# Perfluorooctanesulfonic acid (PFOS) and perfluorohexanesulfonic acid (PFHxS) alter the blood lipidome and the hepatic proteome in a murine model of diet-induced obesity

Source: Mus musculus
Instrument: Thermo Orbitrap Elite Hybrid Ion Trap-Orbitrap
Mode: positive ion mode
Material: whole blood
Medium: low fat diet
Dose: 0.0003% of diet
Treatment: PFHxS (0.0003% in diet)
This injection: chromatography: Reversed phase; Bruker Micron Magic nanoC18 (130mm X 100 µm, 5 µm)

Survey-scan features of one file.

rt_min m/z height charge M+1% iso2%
49.40 354.550 3.8e3 - - -
49.46 354.800 7.2e3 - - -
49.46 428.535 6.6e3 - - -
49.46 354.788 6.3e3 - - -
49.46 355.553 5.9e3 - - -
49.46 428.446 4.5e3 - - -
49.46 478.998 4.4e3 - - -
49.46 354.600 4.2e3 - - -
49.53 355.489 8.8e3 - - -
49.53 1024.215 7.6e3 - - -
49.53 355.411 6.4e3 - - -
49.53 429.543 5.4e3 - - -
49.53 429.694 5.2e3 - - -
49.53 355.418 5.2e3 - - -
49.59 355.596 6.4e3 - - -
49.66 429.580 1.0e4 - - -
49.66 354.610 9.6e3 - - -
49.66 354.624 9.2e3 - - -
49.66 355.439 8.7e3 - - -
49.66 1024.236 8.6e3 - - -
49.66 355.534 6.3e3 - - -
49.66 355.635 5.0e3 - - -
49.66 594.601 4.8e3 - - -
49.73 429.571 1.1e4 - - -
49.73 428.743 9.5e3 - - -
49.73 429.635 9.2e3 - - -
49.73 429.476 9.1e3 - - -
49.73 354.667 9.0e3 - - -
49.73 355.471 8.8e3 - - -
49.73 355.547 6.5e3 - - -
49.73 354.810 5.9e3 - - -
49.73 355.484 5.6e3 - - -
49.73 355.392 5.5e3 - - -
49.73 429.587 5.3e3 - - -
49.80 538.162 8.7e3 - - -
49.80 361.060 8.1e3 - - -
49.80 557.151 7.0e3 - - -
49.87 399.039 1.1e4 - - -
49.87 429.630 1.0e4 - - -
49.94 509.098 1.1e4 - - -
49.94 428.676 1.1e4 - - -
49.94 428.644 1.1e4 - - -
49.94 429.528 1.0e4 - - -
49.94 471.135 8.6e3 - - -
49.94 1334.344 8.3e3 - - -
49.94 428.400 8.2e3 - - -
49.94 1083.381 8.0e3 - - -
49.94 429.506 7.7e3 - - -
49.94 354.717 7.5e3 - - -
49.94 714.108 7.3e3 - - -
49.94 821.207 6.9e3 - - -
49.94 354.761 6.0e3 - - -
50.01 428.543 1.2e4 - - -
50.01 786.130 1.1e4 - - -
50.01 428.423 1.1e4 - - -
50.01 428.460 1.1e4 - - -
50.01 429.711 1.1e4 - - -
50.01 428.657 1.0e4 - - -
50.01 428.483 1.0e4 - - -
50.01 384.987 1.0e4 - - -
50.01 771.077 9.4e3 - - -
50.01 1024.215 8.4e3 - - -
50.01 355.504 7.7e3 - - -
50.07 428.528 1.1e4 - - -
50.07 429.675 1.1e4 - - -
50.07 429.651 1.1e4 - - -
50.07 429.554 1.1e4 - - -
50.07 428.629 1.1e4 - - -
50.07 457.083 1.0e4 - - -
50.07 429.470 8.3e3 - - -
50.07 861.127 7.9e3 - - -
50.07 354.686 7.6e3 - - -
50.14 428.505 1.1e4 - - -
50.14 698.059 7.7e3 - - -
50.20 428.580 1.2e4 - - -
50.20 366.013 1.0e4 - - -
50.20 429.642 1.0e4 - - -
50.20 429.603 1.0e4 - - -
50.20 429.724 9.7e3 - - -
50.20 428.602 9.7e3 - - -
50.20 971.244 9.4e3 - - -
50.20 430.615 9.4e3 - - -
50.20 952.196 9.0e3 - - -
50.26 443.140 1.1e4 - - -
50.26 428.444 8.8e3 - - -
50.33 428.453 9.2e3 - - -
50.40 429.545 1.0e4 - - -
50.47 397.117 1.1e4 - - -
50.60 446.356 1.1e4 - - -
50.71 501.629 9.4e3 - - -
50.85 429.614 1.0e4 - - -
50.92 633.149 6.8e3 - - -
50.92 488.082 5.9e3 - - -
50.98 738.646 9.6e3 - - -
50.98 395.367 8.8e3 - - -
50.98 1065.200 8.6e3 - - -
50.98 435.086 8.1e3 - - -
50.98 763.531 7.6e3 - - -
50.98 744.553 5.4e3 - - -
51.04 774.600 8.2e3 - - -
51.04 752.606 8.2e3 - - -
51.04 811.666 8.0e3 - - -
51.04 370.355 7.8e3 - - -
51.04 814.630 7.7e3 - - -
51.04 590.321 7.2e3 - - -
51.04 484.076 7.1e3 - - -
51.04 428.581 6.8e3 - - -
51.04 420.030 6.7e3 - - -
51.11 368.389 9.0e3 - - -
51.11 675.541 8.4e3 - - -
51.11 429.704 8.2e3 - - -
51.11 757.554 7.1e3 - - -
51.11 413.267 6.1e3 - - -
51.11 812.539 5.9e3 - - -
51.17 525.373 8.7e3 - - -
51.25 597.412 9.8e3 - - -
51.25 429.439 7.2e3 - - -
51.25 543.324 6.4e3 - - -
51.25 769.554 5.0e3 - - -
51.25 740.520 3.8e3 - - -
51.31 631.564 8.9e3 - - -
51.31 547.357 7.0e3 - - -
51.31 780.590 4.7e3 - - -
51.38 790.621 4.6e3 - - -
51.38 830.552 3.5e3 - - -
51.45 776.579 1.1e4 1 55 -
51.45 725.555 7.6e3 - - -
51.45 381.297 7.3e3 - - -
51.45 812.615 7.2e3 - - -
51.45 516.305 6.6e3 - - -
51.45 522.355 5.2e3 - - -
51.45 449.148 4.8e3 - - -
51.45 480.308 3.7e3 - - -
51.52 468.308 7.4e3 - - -
51.52 482.324 4.8e3 - - -
51.52 385.178 3.9e3 - - -
51.74 473.099 1.1e4 - - -
51.74 471.131 6.1e3 - - -
51.74 507.247 2.3e3 - - -
51.74 755.538 2.2e3 - - -
51.74 546.343 2.1e3 - - -
51.81 575.095 9.1e3 - - -
51.81 399.770 6.3e3 - - -
51.88 622.513 1.8e3 - - -
51.95 550.327 3.6e3 - - -
51.95 798.161 1.2e3 - - -
52.01 363.196 1.2e3 - - -
52.01 798.598 9.5e2 - - -
52.01 753.559 9.4e2 - - -
52.09 428.739 1.1e3 - - -
52.15 414.057 9.3e2 - - -
52.15 378.277 9.0e2 - - -
52.20 544.908 3.8e3 - - -
52.22 478.000 1.0e3 - - -
52.22 539.952 7.1e2 - - -
52.27 355.336 1.1e3 - - -
52.31 371.162 4.2e3 1 22 -
52.31 638.214 1.1e3 - - -
52.42 575.095 3.3e3 1 37 -
52.42 400.078 3.0e3 2 41 -
52.42 371.264 2.6e3 - - -
52.42 419.995 1.1e3 - - -
52.42 388.196 7.2e2 - - -
52.50 399.770 3.1e3 2 45 -
52.50 625.198 2.2e3 - - -
52.50 501.077 1.7e3 - - -
52.50 473.599 1.3e3 - - -
52.50 404.961 1.2e3 - - -
52.57 579.524 2.7e3 - - -
52.57 379.161 2.2e3 - - -
52.57 464.350 2.2e3 - - -
52.57 912.144 1.4e3 - - -
52.57 427.060 1.2e3 - - -
52.57 397.172 1.1e3 - - -
52.57 493.049 1.0e3 - - -
52.57 599.057 1.0e3 - - -
52.57 452.076 9.5e2 - - -
52.65 377.091 9.5e3 1 14 -
52.65 387.193 3.3e3 - - -
52.65 365.145 3.2e3 - - -
52.65 465.250 2.0e3 - - -
52.65 360.066 1.0e3 - - -
52.65 394.299 1.0e3 - - -
52.65 581.284 9.6e2 - - -
52.65 389.251 9.5e2 - - -
52.65 716.557 8.8e2 - - -
52.72 417.039 4.1e3 - - -
52.72 597.059 3.6e3 - - -
52.72 424.897 2.2e3 - - -
52.72 550.490 1.4e3 - - -
52.72 478.190 8.0e2 - - -
52.80 495.128 4.9e3 1 24 -
52.80 357.146 3.3e3 - - -
52.80 696.277 1.8e3 - - -
52.80 439.341 1.7e3 - - -
52.80 383.156 1.5e3 - - -
52.80 722.595 1.0e3 - - -
52.80 443.254 9.9e2 - - -
52.80 552.505 7.3e2 - - -
52.85 351.131 3.6e3 - - -
